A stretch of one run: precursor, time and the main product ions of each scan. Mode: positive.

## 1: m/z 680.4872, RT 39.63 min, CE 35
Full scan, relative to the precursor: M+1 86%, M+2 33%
496.400, 100%
424.372, 77%
662.546, 65%
478.402, 30%
661.510, 25%
222.196, 20%
539.448, 20%
644.561, 20%
619.088, 19%
495.654, 18%
670.853, 18%
588.383, 18%
643.671, 16%
423.140, 15%
479.938, 14%
617.475, 13%
590.534, 13%
201.155, 13%
502.100, 13%
437.171, 11%
301.058, 11%
365.194, 11%

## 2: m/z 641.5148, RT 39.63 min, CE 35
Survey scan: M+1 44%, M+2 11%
623.484, 100%
549.456, 44%
337.282, 15%
567.516, 12%
287.268, 11%
531.419, 10%
557.427, 8%
339.263, 7%
605.587, 6%
285.259, 5%
529.409, 5%
543.467, 5%
503.509, 4%

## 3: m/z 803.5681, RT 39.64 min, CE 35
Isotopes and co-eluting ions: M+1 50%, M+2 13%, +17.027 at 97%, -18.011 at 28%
641.512, 100%
785.262, 62%
767.478, 25%
725.464, 22%
749.242, 20%
662.528, 11%
731.695, 7%
705.714, 7%
431.382, 6%
661.428, 6%
639.792, 5%
407.070, 5%

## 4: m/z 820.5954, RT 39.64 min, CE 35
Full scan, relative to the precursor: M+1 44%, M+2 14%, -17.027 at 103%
641.388, 100%
337.278, 37%
785.517, 12%
623.525, 11%
549.580, 9%
802.404, 8%
361.243, 7%
788.831, 6%
739.463, 6%
648.261, 4%

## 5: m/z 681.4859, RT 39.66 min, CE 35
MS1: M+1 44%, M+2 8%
662.511, 100%
663.346, 73%
649.293, 43%
496.259, 41%
535.373, 40%
661.474, 40%
497.413, 40%
425.258, 34%
479.547, 31%
518.511, 28%
599.321, 25%
644.845, 25%
523.552, 24%
498.475, 24%
550.322, 21%
424.320, 21%
519.230, 20%
609.579, 20%
483.239, 20%
500.517, 19%
517.267, 18%
643.679, 16%

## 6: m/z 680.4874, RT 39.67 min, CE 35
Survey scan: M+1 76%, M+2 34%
662.336, 100%
424.265, 67%
661.527, 52%
496.262, 40%
497.494, 27%
521.284, 23%
478.269, 20%
635.242, 14%
517.312, 13%
466.996, 12%
420.708, 12%
580.862, 11%
510.423, 11%
467.998, 10%
609.307, 9%
449.318, 9%
588.737, 9%
538.514, 8%
283.255, 8%
342.342, 8%
509.296, 8%
524.286, 8%

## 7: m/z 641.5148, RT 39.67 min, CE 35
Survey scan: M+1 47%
623.510, 100%
549.457, 50%
337.277, 14%
531.505, 13%
567.447, 13%
287.246, 12%
622.904, 10%
557.432, 8%
285.224, 7%
543.461, 7%
605.402, 7%
339.363, 6%
503.368, 6%
529.395, 5%
489.445, 4%
361.274, 4%
269.290, 4%

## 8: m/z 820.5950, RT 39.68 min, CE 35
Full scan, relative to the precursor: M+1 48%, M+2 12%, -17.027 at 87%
641.462, 100%
337.333, 42%
802.251, 23%
623.392, 19%
679.399, 9%
785.261, 7%
807.890, 5%
287.155, 5%
722.600, 5%
499.057, 5%
803.179, 4%
383.373, 4%
658.489, 4%
656.985, 4%

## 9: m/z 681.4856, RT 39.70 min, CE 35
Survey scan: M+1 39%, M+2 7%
425.426, 100%
663.670, 75%
497.459, 63%
496.300, 47%
662.841, 40%
479.111, 31%
522.782, 28%
463.479, 20%
643.768, 19%
595.176, 19%
583.736, 19%
443.469, 18%
601.074, 17%
478.394, 17%
474.874, 17%
567.897, 16%
518.949, 16%
481.289, 16%
609.346, 16%
465.541, 15%
507.245, 15%
535.768, 15%

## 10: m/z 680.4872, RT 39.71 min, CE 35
424.254, 100%
496.409, 90%
662.164, 54%
550.424, 53%
661.418, 51%
644.591, 38%
671.035, 33%
662.813, 31%
643.442, 30%
517.331, 27%
660.361, 26%
501.777, 26%
543.626, 24%
669.484, 21%
478.562, 21%
623.752, 20%
522.482, 19%
495.366, 18%
366.734, 17%
556.355, 16%
634.528, 16%
516.293, 15%

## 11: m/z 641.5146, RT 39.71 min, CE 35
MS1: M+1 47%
623.455, 100%
549.471, 42%
337.248, 12%
567.441, 10%
287.239, 10%
531.440, 9%
339.406, 7%
557.518, 6%
529.474, 5%
605.454, 4%
285.273, 4%
543.623, 4%

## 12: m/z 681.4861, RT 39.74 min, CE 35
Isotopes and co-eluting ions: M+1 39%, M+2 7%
497.490, 100%
425.300, 75%
496.357, 61%
663.406, 37%
424.339, 36%
478.406, 34%
479.354, 30%
662.604, 26%
649.292, 21%
442.101, 17%
519.759, 13%
671.576, 13%
577.519, 12%
591.451, 12%
615.878, 12%
660.938, 11%
540.947, 11%
538.206, 11%
403.408, 10%
631.493, 10%
609.427, 10%
377.330, 9%

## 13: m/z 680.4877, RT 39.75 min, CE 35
424.298, 100%
662.312, 70%
478.357, 67%
466.775, 61%
661.297, 58%
496.404, 47%
453.251, 41%
595.419, 36%
539.409, 36%
535.350, 30%
670.051, 27%
616.553, 23%
580.773, 19%
548.702, 19%
437.289, 18%
243.237, 18%
647.373, 18%
664.945, 18%
632.432, 17%
644.052, 16%
606.651, 15%
598.978, 15%

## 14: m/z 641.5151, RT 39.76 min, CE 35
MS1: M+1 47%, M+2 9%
623.436, 100%
549.509, 38%
567.473, 13%
287.267, 12%
337.366, 12%
531.578, 8%
557.537, 7%
339.380, 6%
605.504, 5%
543.502, 5%
285.271, 4%
529.411, 4%
515.495, 4%
361.387, 4%

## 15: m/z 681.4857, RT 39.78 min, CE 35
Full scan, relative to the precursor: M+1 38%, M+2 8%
663.404, 100%
425.185, 82%
497.384, 62%
424.386, 54%
662.403, 30%
496.585, 29%
569.459, 27%
478.344, 26%
466.983, 22%
499.237, 22%
672.348, 20%
621.275, 20%
479.650, 20%
495.738, 18%
635.201, 17%
351.347, 17%
519.018, 15%
502.170, 15%
661.426, 15%
407.150, 14%
649.373, 14%
498.176, 12%

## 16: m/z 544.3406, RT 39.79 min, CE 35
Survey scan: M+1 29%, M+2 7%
184.117, 100%
526.325, 78%

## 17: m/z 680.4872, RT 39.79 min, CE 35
662.381, 100%
424.440, 59%
496.379, 56%
661.351, 47%
535.137, 29%
521.605, 18%
539.474, 17%
222.166, 16%
621.712, 16%
643.633, 15%
497.496, 14%
524.324, 14%
518.589, 13%
419.083, 13%
644.336, 13%
443.016, 13%
498.469, 12%
569.923, 12%
671.248, 12%
478.249, 11%
663.365, 10%
587.787, 9%

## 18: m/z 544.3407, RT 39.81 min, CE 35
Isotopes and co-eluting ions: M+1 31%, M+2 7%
184.059, 100%
526.344, 82%

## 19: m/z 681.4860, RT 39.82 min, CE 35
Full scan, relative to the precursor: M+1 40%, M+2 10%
497.040, 100%
539.473, 35%
425.377, 30%
663.485, 25%
662.654, 19%
424.476, 18%
600.144, 13%
381.412, 13%
507.479, 13%
529.298, 11%
443.087, 11%
560.214, 10%
395.487, 10%
564.526, 10%
611.211, 9%
518.044, 9%
467.264, 9%
279.192, 9%
583.182, 8%
481.224, 8%
491.712, 7%
363.385, 7%

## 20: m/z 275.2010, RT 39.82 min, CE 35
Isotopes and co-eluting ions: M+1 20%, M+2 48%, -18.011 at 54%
257.145, 100%
239.245, 24%
173.109, 19%
119.114, 12%
213.244, 11%
217.118, 8%
201.148, 8%
183.214, 8%
191.208, 8%
133.167, 7%
123.113, 7%
187.144, 7%
137.037, 6%
219.242, 6%
159.209, 5%
135.162, 5%
215.167, 5%
175.181, 5%
197.231, 5%

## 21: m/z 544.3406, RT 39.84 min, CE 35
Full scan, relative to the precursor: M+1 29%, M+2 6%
184.091, 100%
526.364, 77%

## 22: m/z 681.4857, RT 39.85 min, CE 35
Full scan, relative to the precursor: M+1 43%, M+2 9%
424.742, 100%
663.504, 98%
496.579, 75%
662.334, 60%
497.418, 59%
443.376, 56%
479.653, 43%
672.985, 39%
301.242, 34%
350.426, 34%
519.675, 32%
498.248, 32%
423.792, 32%
351.406, 31%
478.996, 31%
369.443, 29%
523.340, 29%
649.558, 27%
535.413, 26%
584.345, 25%
606.164, 25%
347.360, 24%

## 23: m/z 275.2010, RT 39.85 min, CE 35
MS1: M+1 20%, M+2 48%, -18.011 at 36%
257.253, 100%
239.291, 25%
173.202, 16%
213.140, 13%
119.014, 12%
199.101, 9%
123.077, 8%
187.140, 8%
133.027, 7%
217.215, 7%
201.195, 7%
137.092, 7%
183.135, 6%
191.129, 6%
175.172, 6%
135.159, 6%
219.186, 5%
159.120, 4%
109.111, 4%

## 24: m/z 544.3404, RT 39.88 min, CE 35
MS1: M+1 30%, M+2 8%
184.087, 100%
526.403, 65%
527.433, 16%
185.117, 4%

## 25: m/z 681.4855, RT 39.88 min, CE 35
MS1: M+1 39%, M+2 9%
497.435, 100%
663.494, 88%
479.215, 65%
425.316, 48%
424.291, 47%
645.680, 38%
443.487, 33%
539.299, 32%
241.278, 26%
662.531, 23%
622.049, 21%
519.507, 21%
413.321, 19%
496.261, 18%
501.251, 16%
288.292, 14%
514.992, 14%
634.796, 13%
644.594, 13%
635.474, 13%
583.186, 12%
353.668, 12%

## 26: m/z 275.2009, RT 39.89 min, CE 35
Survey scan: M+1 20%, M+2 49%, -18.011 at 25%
257.168, 100%
239.213, 26%
173.124, 20%
213.175, 13%
119.125, 12%
123.150, 9%
201.173, 8%
133.106, 8%
187.123, 8%
183.113, 7%
199.220, 7%
191.135, 7%
217.208, 6%
135.144, 6%
219.193, 5%
137.128, 5%
197.104, 5%
115.156, 5%
175.208, 5%
108.975, 5%
157.039, 5%
159.114, 4%

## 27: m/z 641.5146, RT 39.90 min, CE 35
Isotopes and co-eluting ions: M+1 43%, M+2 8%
623.454, 100%
549.457, 41%
337.281, 14%
567.446, 12%
287.250, 11%
531.486, 10%
557.437, 7%
339.370, 6%
543.431, 6%
605.470, 6%
285.274, 5%
503.331, 5%
475.337, 4%
529.471, 4%
361.383, 4%

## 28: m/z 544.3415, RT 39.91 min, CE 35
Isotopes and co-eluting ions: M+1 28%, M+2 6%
184.101, 100%
526.326, 72%
527.469, 18%
185.078, 5%

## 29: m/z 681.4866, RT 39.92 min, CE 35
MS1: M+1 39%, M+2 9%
425.310, 100%
497.412, 98%
663.365, 79%
424.406, 73%
645.155, 53%
649.029, 51%
672.292, 48%
610.661, 28%
544.372, 27%
625.200, 25%
434.215, 25%
320.216, 25%
479.011, 24%
664.666, 24%
441.971, 24%
519.502, 23%
539.540, 23%
525.607, 21%
528.736, 21%
576.695, 20%
465.411, 18%
661.378, 18%

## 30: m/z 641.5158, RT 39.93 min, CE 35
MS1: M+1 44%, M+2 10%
623.472, 100%
549.477, 44%
337.369, 13%
567.438, 12%
287.354, 11%
531.386, 9%
557.559, 9%
339.309, 6%
543.529, 5%
605.387, 5%
269.262, 4%
503.472, 4%
361.240, 4%

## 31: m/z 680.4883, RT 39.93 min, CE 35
424.334, 100%
496.430, 72%
478.452, 60%
661.891, 39%
517.518, 33%
521.193, 27%
518.414, 25%
644.041, 24%
634.483, 22%
672.105, 16%
648.226, 15%
550.275, 14%
495.737, 14%
663.382, 13%
662.588, 13%
500.540, 12%
442.721, 12%
535.349, 12%
437.104, 11%
594.085, 10%
341.027, 10%
423.191, 10%

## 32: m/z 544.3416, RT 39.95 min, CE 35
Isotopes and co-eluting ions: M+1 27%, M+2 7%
184.106, 100%
526.311, 71%
527.336, 18%

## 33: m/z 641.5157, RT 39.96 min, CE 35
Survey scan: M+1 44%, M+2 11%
623.456, 100%
549.451, 38%
337.366, 14%
567.629, 11%
531.423, 9%
287.335, 9%
557.512, 8%
285.329, 5%
543.525, 5%
605.592, 4%

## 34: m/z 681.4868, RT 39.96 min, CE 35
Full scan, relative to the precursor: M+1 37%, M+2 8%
663.396, 100%
496.370, 64%
497.510, 60%
662.501, 59%
424.261, 51%
425.377, 46%
589.375, 28%
620.673, 24%
501.872, 24%
478.716, 23%
277.703, 21%
329.176, 20%
539.280, 19%
517.793, 18%
477.394, 17%
600.066, 14%
649.506, 14%
369.012, 13%
565.415, 13%
558.231, 11%
498.701, 11%
607.474, 11%

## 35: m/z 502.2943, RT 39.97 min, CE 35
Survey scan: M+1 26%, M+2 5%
484.138, 100%
361.250, 54%
441.273, 13%
287.231, 8%
443.262, 7%
269.245, 5%

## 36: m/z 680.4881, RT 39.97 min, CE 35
662.339, 100%
661.424, 41%
424.445, 38%
496.341, 34%
518.403, 32%
517.474, 26%
535.336, 21%
626.363, 14%
635.133, 13%
670.706, 12%
539.574, 12%
605.439, 11%
645.582, 10%
334.353, 10%
644.371, 10%
497.588, 9%
495.164, 9%
634.439, 9%
587.297, 9%
615.274, 8%
469.359, 8%
420.371, 8%

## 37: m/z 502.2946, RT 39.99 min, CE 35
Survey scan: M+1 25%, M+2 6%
484.185, 100%
361.312, 63%
485.175, 13%
441.203, 11%
483.578, 11%
362.374, 7%
287.336, 7%
269.259, 6%
443.319, 4%

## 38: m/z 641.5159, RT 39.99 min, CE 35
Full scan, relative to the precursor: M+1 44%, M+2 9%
623.432, 100%
549.466, 42%
337.319, 14%
567.516, 13%
531.547, 9%
287.311, 9%
557.529, 8%
339.366, 7%
503.359, 6%
605.465, 5%
543.418, 5%
285.321, 5%
489.371, 5%
515.372, 5%
529.521, 4%
269.186, 4%

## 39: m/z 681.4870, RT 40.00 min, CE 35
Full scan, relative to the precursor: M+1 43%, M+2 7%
497.448, 100%
663.538, 80%
425.328, 58%
662.842, 57%
649.070, 47%
496.395, 45%
539.441, 31%
479.392, 30%
645.815, 26%
424.462, 23%
517.510, 23%
478.096, 22%
557.142, 18%
534.752, 17%
541.561, 17%
369.372, 15%
353.273, 15%
498.456, 15%
505.247, 15%
645.079, 15%
582.889, 14%
351.370, 14%

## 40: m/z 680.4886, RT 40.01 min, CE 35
662.321, 100%
496.374, 64%
424.184, 60%
661.419, 41%
626.745, 36%
502.345, 29%
517.650, 24%
671.026, 23%
588.716, 22%
518.433, 22%
643.823, 20%
620.792, 19%
634.358, 15%
283.292, 14%
538.177, 12%
413.374, 12%
478.293, 12%
497.579, 11%
535.285, 10%
566.510, 10%
324.077, 10%
442.297, 10%

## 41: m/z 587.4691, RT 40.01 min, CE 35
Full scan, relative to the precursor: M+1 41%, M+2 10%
569.402, 100%
495.432, 36%
513.458, 15%
477.466, 13%
489.529, 13%
475.483, 9%
503.371, 7%
531.360, 6%
517.387, 6%
463.438, 5%
447.409, 4%
337.283, 4%
309.341, 4%

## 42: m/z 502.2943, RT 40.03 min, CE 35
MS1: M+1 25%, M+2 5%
484.153, 100%
361.306, 61%
485.156, 18%
441.199, 12%
362.332, 10%
287.239, 10%
483.474, 7%
338.257, 5%
269.264, 5%
336.292, 4%

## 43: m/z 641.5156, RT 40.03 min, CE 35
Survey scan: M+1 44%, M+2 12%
623.439, 100%
549.415, 41%
337.304, 13%
567.459, 12%
287.310, 11%
531.473, 11%
557.426, 8%
339.414, 8%
605.503, 6%
543.418, 6%
285.304, 6%
529.311, 6%
475.413, 5%
515.531, 4%
503.483, 4%

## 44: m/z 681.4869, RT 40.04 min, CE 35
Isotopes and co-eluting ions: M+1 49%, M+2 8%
663.280, 100%
497.326, 67%
425.306, 53%
496.358, 51%
479.395, 47%
424.267, 32%
635.307, 28%
649.162, 28%
277.269, 26%
631.689, 21%
671.895, 19%
517.503, 18%
612.197, 17%
423.234, 17%
645.289, 16%
313.104, 16%
351.286, 14%
439.453, 14%
661.939, 13%
536.231, 12%
630.684, 12%
598.821, 11%

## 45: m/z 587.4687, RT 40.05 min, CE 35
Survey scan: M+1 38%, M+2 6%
569.424, 100%
495.458, 31%
477.498, 13%
513.421, 13%
489.335, 12%
475.388, 10%
503.547, 8%
531.529, 7%
517.446, 6%
335.309, 6%
463.465, 5%
309.362, 5%
461.387, 4%
397.424, 4%

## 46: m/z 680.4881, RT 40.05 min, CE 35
662.341, 100%
661.428, 71%
424.297, 63%
496.463, 29%
277.204, 26%
517.604, 26%
634.320, 25%
670.385, 22%
563.241, 20%
516.579, 18%
550.467, 16%
536.521, 13%
660.459, 13%
620.383, 13%
553.514, 12%
659.292, 11%
587.122, 11%
221.279, 11%
535.096, 11%
665.459, 10%
614.747, 10%
267.188, 10%

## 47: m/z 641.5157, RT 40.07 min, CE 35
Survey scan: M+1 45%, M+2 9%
623.449, 100%
549.439, 45%
531.543, 13%
337.355, 11%
287.248, 11%
567.454, 10%
557.511, 7%
285.284, 7%
339.376, 6%
543.456, 6%
605.497, 6%
269.290, 6%
361.312, 5%
529.438, 5%
489.453, 4%

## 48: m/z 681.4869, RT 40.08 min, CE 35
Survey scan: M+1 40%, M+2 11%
663.308, 100%
425.244, 45%
496.328, 43%
479.390, 37%
424.310, 32%
539.316, 31%
497.228, 26%
518.414, 17%
277.179, 17%
369.258, 17%
657.564, 14%
625.448, 12%
620.736, 12%
442.226, 12%
279.293, 11%
328.155, 10%
241.061, 10%
662.378, 10%
645.405, 9%
385.210, 8%
531.816, 8%
449.278, 8%

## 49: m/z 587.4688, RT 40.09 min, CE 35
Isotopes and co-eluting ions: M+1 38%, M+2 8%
569.416, 100%
495.574, 31%
489.399, 13%
477.440, 13%
513.512, 12%
503.388, 9%
475.523, 9%
517.317, 7%
335.331, 6%
311.258, 5%
531.486, 5%
551.378, 4%
461.372, 4%
447.345, 4%

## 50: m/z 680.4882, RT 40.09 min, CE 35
662.281, 100%
424.342, 65%
517.368, 45%
661.216, 43%
496.363, 38%
516.604, 22%
375.270, 19%
644.242, 17%
670.875, 17%
515.503, 17%
339.307, 15%
569.392, 14%
537.651, 12%
536.555, 12%
595.504, 10%
495.232, 10%
521.143, 10%
581.343, 9%
518.431, 9%
478.179, 8%
524.484, 8%
311.260, 8%

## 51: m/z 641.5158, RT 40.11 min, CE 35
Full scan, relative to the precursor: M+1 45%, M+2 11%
623.471, 100%
549.402, 36%
624.499, 35%
337.316, 17%
550.536, 14%
287.300, 12%
567.532, 10%
531.571, 8%
313.320, 7%
557.476, 7%
459.267, 7%
285.177, 7%
339.292, 5%
543.517, 5%
529.287, 5%
457.344, 5%
605.450, 5%
621.384, 4%
269.230, 4%

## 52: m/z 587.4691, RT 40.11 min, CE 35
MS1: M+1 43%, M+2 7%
569.433, 100%
495.387, 30%
477.424, 14%
513.410, 11%
489.409, 11%
475.282, 9%
503.444, 9%
311.385, 5%
531.409, 4%
551.299, 4%
335.336, 4%
517.468, 4%

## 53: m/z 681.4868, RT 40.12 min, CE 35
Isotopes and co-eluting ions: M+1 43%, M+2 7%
663.378, 100%
425.348, 73%
497.321, 48%
662.583, 48%
479.320, 26%
424.324, 24%
635.205, 23%
279.274, 22%
519.374, 21%
517.602, 21%
496.240, 21%
612.203, 18%
498.039, 15%
664.200, 14%
451.470, 13%
539.156, 13%
582.456, 13%
404.923, 13%
403.011, 12%
537.401, 12%
365.291, 12%
611.074, 12%

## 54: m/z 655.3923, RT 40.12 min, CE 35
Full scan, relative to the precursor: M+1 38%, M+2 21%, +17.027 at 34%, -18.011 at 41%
637.292, 100%
623.266, 98%
475.296, 41%
331.059, 40%
636.481, 34%
635.438, 22%
595.312, 21%
597.182, 20%
619.404, 20%
492.378, 17%
409.108, 12%
624.445, 11%
211.119, 11%
458.936, 11%
351.200, 10%
252.233, 10%
609.773, 9%
355.185, 9%
594.199, 9%
631.676, 9%
609.029, 9%
439.853, 8%

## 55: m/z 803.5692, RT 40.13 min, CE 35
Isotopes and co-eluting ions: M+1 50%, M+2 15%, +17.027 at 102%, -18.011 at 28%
785.334, 100%
641.461, 68%
767.512, 30%
749.607, 26%
627.341, 14%
661.493, 10%
662.582, 8%
725.442, 7%
759.749, 7%
631.428, 7%
724.802, 7%
693.186, 6%
721.678, 6%
705.597, 5%
707.623, 5%
642.072, 5%
523.434, 4%
786.326, 4%
649.368, 4%
722.298, 4%

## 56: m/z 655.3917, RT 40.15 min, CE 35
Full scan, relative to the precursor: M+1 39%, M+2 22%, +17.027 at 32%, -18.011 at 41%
331.009, 100%
475.258, 55%
637.226, 40%
492.694, 35%
313.313, 29%
636.490, 9%
492.012, 7%
635.452, 7%
491.303, 6%

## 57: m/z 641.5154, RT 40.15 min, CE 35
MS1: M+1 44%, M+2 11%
623.425, 100%
549.456, 42%
337.255, 16%
287.274, 12%
567.597, 8%
531.534, 8%
557.502, 7%
339.333, 6%
605.512, 6%
285.294, 6%
475.299, 4%

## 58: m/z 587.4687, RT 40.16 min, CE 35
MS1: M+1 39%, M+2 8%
569.406, 100%
495.531, 31%
477.506, 12%
489.466, 11%
475.395, 10%
503.360, 9%
513.458, 9%
531.454, 8%
335.307, 5%
309.350, 5%
517.468, 5%
461.316, 5%
311.191, 5%
337.407, 4%

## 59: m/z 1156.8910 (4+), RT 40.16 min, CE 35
1427.780, 100%
1379.587, 59%
921.579, 50%
1381.759, 44%
1262.840, 44%
1266.870, 43%
1001.895, 38%
1098.097, 35%
1488.716, 34%
1139.059, 34%
1261.540, 33%
1643.754, 27%
1894.188, 27%
1094.585, 25%
1268.591, 24%
520.211, 22%
1953.063, 20%
1431.060, 18%
882.237, 17%
1883.060, 17%
922.245, 16%
617.329, 15%

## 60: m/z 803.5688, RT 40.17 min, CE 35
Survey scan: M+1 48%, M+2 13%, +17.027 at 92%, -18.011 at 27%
785.342, 100%
641.550, 72%
662.818, 18%
767.117, 14%
725.230, 13%
707.751, 11%
721.967, 10%
499.383, 10%
760.264, 9%
661.453, 9%
759.382, 7%
749.194, 6%
337.339, 5%
517.385, 5%
505.198, 4%
481.279, 4%
623.494, 4%

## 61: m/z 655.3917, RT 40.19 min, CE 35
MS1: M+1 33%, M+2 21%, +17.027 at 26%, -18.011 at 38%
331.036, 100%
475.261, 53%
637.259, 36%
313.305, 31%
491.887, 12%
636.616, 9%
635.214, 9%
623.388, 4%

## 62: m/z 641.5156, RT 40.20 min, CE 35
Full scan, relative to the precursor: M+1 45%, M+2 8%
623.517, 100%
549.425, 42%
337.373, 12%
567.604, 10%
287.331, 10%
531.400, 9%
557.499, 8%
285.351, 7%
339.365, 6%
543.511, 6%
605.526, 5%
361.429, 5%

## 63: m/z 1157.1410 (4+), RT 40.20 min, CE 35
1427.652, 100%
1465.125, 64%
1465.749, 51%
1893.775, 30%
1381.738, 21%
1213.466, 21%
1095.200, 17%
1262.739, 16%
1394.630, 14%
921.839, 13%
1097.370, 13%
1186.369, 13%
1099.395, 12%
1100.990, 12%
1438.370, 12%
1668.792, 12%
1214.786, 11%
1066.991, 11%
1467.069, 10%
874.392, 10%
1098.725, 10%
1356.929, 9%

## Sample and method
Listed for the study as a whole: Physcomitrium patens, blank sample
Mass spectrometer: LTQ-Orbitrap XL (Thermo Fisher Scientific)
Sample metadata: tissue: gametophore; organism: Physcomitrium patens; treatment: 18O treatment; strain: Gransden
Data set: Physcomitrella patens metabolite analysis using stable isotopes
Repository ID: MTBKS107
